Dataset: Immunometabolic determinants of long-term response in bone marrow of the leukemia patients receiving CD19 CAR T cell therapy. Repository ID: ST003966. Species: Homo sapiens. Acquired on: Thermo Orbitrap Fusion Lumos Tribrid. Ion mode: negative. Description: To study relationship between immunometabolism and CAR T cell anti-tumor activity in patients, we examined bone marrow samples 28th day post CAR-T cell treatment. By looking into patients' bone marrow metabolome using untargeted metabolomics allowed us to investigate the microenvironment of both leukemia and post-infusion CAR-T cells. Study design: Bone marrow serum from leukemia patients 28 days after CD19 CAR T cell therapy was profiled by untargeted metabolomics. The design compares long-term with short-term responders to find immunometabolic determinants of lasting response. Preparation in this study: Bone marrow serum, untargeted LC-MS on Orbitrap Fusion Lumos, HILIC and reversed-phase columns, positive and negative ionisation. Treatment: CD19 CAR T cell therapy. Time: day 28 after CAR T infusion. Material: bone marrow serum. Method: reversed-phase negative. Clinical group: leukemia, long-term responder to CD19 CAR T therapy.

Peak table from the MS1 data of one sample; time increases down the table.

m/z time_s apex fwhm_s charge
460.9867 567 3.3e5 19 -
459.0087 567 8.1e5 52 -
410.9898 567 4.7e5 56 -
527.0521 567 3.9e5 21 -
414.9830 567 2.8e5 28 -
571.0407 568 4.4e5 56 -
506.9893 568 3.4e5 23 -
372.9913 569 8.3e5 33 -
432.9926 569 7.7e5 36 -
505.0311 569 5.5e5 51 -
531.0466 569 4.2e5 49 -
465.0369 569 4.1e5 70 -
571.0021 569 3.5e5 14 -
557.0050 569 3.4e5 42 -
617.0251 569 3.0e5 6 -
437.0049 570 8.5e5 43 -
489.0177 570 7.7e5 45 -
525.0180 570 7.2e5 51 -
470.9890 570 5.7e5 33 -
412.9864 570 4.8e5 35 -
525.0369 570 4.5e5 53 -
475.0398 570 4.4e5 55 -
497.0431 570 3.8e5 57 -
492.9926 570 3.7e5 58 -
306.9823 570 3.2e5 11 -
438.9831 570 2.9e5 19 -
550.9957 570 2.8e5 20 -
516.9930 570 2.7e5 4 -
517.0490 570 2.5e5 5 -
176.9978 570 2.3e5 11 -
285.2070 570 1.1e6 3 -
451.0207 570 7.2e5 51 -
315.2543 570 5.9e5 2 -
535.0400 570 3.8e5 27 -
567.0079 570 3.7e5 50 -
518.9893 570 2.8e5 7 -
477.0549 570 2.6e5 12 -
512.9990 571 5.2e5 45 -
482.9892 571 5.0e5 46 -
494.9893 571 3.0e5 11 -
573.0373 572 3.7e5 34 -
547.0018 572 3.5e5 46 -
471.0464 572 3.1e5 60 -
236.9792 572 2.9e5 17 -
481.0497 573 3.7e5 49 -
121.0444 573 2.8e5 6 -
462.9831 573 2.5e5 9 -
484.9863 573 2.2e5 11 -
553.0309 573 3.9e5 38 -
555.0468 573 2.9e5 30 -
513.0362 574 6.2e5 33 -
719.5354 575 7.1e5 67 -
130.9925 575 2.9e5 7 -
313.2387 575 2.6e5 9 -
515.0337 575 4.6e5 55 -
497.0611 575 3.4e5 43 -
371.1897 576 9.7e5 9 1
535.0019 576 4.8e5 51 -
551.0151 576 3.9e5 83 -
450.9831 576 3.6e5 33 -
583.0215 576 3.4e5 26 -
587.0348 576 2.7e5 9 -
257.0032 576 2.6e5 17 -
585.0378 576 2.4e5 7 -
545.0431 576 4.5e5 62 -
426.9830 576 3.4e5 23 -
557.0435 576 2.6e5 10 -
564.3306 576 2.2e5 6 -
315.2542 577 9.0e5 2 -
359.2077 577 3.4e5 46 -
559.0020 577 2.6e5 17 -
206.9882 577 2.3e5 8 -
473.0243 578 6.6e5 54 -
502.9954 578 6.1e5 32 -
503.0336 578 5.0e5 37 -
458.9893 578 4.3e5 48 -
466.3305 578 3.9e5 10 -
575.0534 578 3.8e5 35 -
537.0377 578 3.7e5 54 -
390.9830 578 3.5e5 50 -
720.5386 578 3.4e5 51 -
526.9955 578 3.2e5 20 -
197.0031 578 3.1e5 10 -
402.9831 578 3.1e5 16 -
265.0101 578 2.4e5 6 -
503.0525 578 2.3e5 6 -
526.3516 578 9.0e5 16 1
571.0209 578 4.1e5 52 -
514.9955 578 4.1e5 45 -
422.9899 578 4.0e5 61 -
518.9895 578 3.5e5 8 -
547.0410 578 3.4e5 50 -
529.0674 578 3.1e5 26 -
431.3174 578 2.8e5 4 -
776.5456 578 2.4e5 4 -
512.2995 579 4.4e5 3 -
309.2073 579 3.1e5 4 -
378.9826 579 2.6e5 13 -
178.2962 580 6.9e5 19 -
366.9824 580 3.0e5 6 -
270.9813 580 2.5e5 9 -
339.2000 581 4.8e5 43 -
380.2571 581 3.0e5 2 -
328.9039 581 2.9e5 17 -
361.0292 581 2.3e5 5 -
313.2387 582 2.7e5 5 -
526.2939 582 8.1e5 3 -
347.1630 582 4.8e5 5 -
524.9990 582 4.2e5 63 -
242.9866 583 6.2e5 71 -
563.0535 584 3.2e5 23 -
775.5974 584 2.9e5 7 -
285.2071 585 4.0e5 2 -
579.0080 585 2.5e5 11 -
197.0031 585 2.1e5 5 -
850.5605 585 7.7e5 51 -
502.2938 585 5.2e5 4 -
528.2638 587 4.4e5 31 -
283.0797 587 9.2e5 4 -
592.2664 587 8.2e5 2 -
591.0280 587 3.2e5 45 -
526.9957 588 2.5e5 9 -
573.0184 588 3.3e5 63 -
766.5392 588 2.5e5 5 -
557.0434 588 2.4e5 11 -
116.9209 590 2.7e5 12 -
121.0444 590 2.7e5 20 -
527.0521 590 2.6e5 11 -
295.2280 590 4.6e5 2 -
129.9363 590 3.5e5 64 -
173.9262 590 2.8e5 13 -
388.9858 590 2.5e5 3 -
568.2659 591 1.2e6 2 -
600.2042 591 5.6e5 2 -
603.0279 591 2.4e5 5 -
473.0430 591 2.4e5 8 -
539.3189 591 3.8e5 4 -
552.3675 592 7.2e5 13 -
383.2803 592 4.7e5 6 -
872.5621 592 3.3e5 40 -
629.0250 592 3.2e5 5 -
879.5954 592 2.9e5 4 -
575.0340 592 2.9e5 11 -
813.5851 592 2.9e5 47 -
307.0188 592 2.8e5 14 -
186.9988 592 2.7e5 6 -
484.9861 592 2.3e5 5 -
609.0386 593 2.6e5 4 -
544.2662 593 1.1e6 3 -
215.0924 593 2.4e5 9 -
393.8356 593 2.0e5 5 -
870.5481 594 4.9e5 60 1
855.6596 594 3.2e5 35 -
553.3711 594 2.8e5 4 -
375.0257 594 2.7e5 12 -
833.6046 594 2.7e5 14 -
492.3462 594 2.5e5 7 -
599.0148 594 2.3e5 7 -
481.3536 594 8.1e5 6 1
327.2542 594 3.8e5 3 -
173.9262 595 2.7e5 5 -
898.5778 595 2.5e5 18 -
617.0250 595 2.5e5 7 -
479.3380 595 2.3e5 4 -
342.9830 595 2.2e5 4 -
536.9988 595 2.2e5 4 -
553.0498 595 2.1e5 2 -
116.9957 595 2.0e5 5 -
762.5080 595 2.0e5 5 -
526.2942 597 1.2e6 2 -
579.0081 597 2.7e5 3 -
465.0364 598 2.2e5 2 -
609.0180 598 2.0e5 6 -
825.5487 598 9.1e5 104 -
747.5632 598 5.8e5 70 -
148.9188 598 4.3e5 85 -
775.5975 598 3.1e5 26 -
423.0272 598 2.6e5 4 -
829.6460 598 2.3e5 12 -
541.0506 598 2.1e5 5 -
742.5400 599 1.1e6 80 -
437.0554 599 7.5e5 10 -
606.3034 599 4.2e5 5 -
792.5323 599 3.7e5 41 -
528.2865 599 3.2e5 3 -
526.9957 599 2.4e5 2 -
206.9884 599 2.0e5 6 -
419.3019 600 5.7e5 3 -
372.1428 600 5.3e5 51 -
610.2464 600 2.9e5 2 -
329.9018 600 2.6e5 23 -
625.0506 600 2.6e5 4 -
874.4907 600 2.5e5 6 -
260.9162 600 2.2e5 15 -
497.0610 600 2.2e5 5 -
297.2437 600 9.1e5 3 -
258.9813 600 2.1e5 11 -
349.2384 601 2.4e5 3 -
602.3028 602 3.1e5 3 -
313.2387 602 6.8e5 3 -
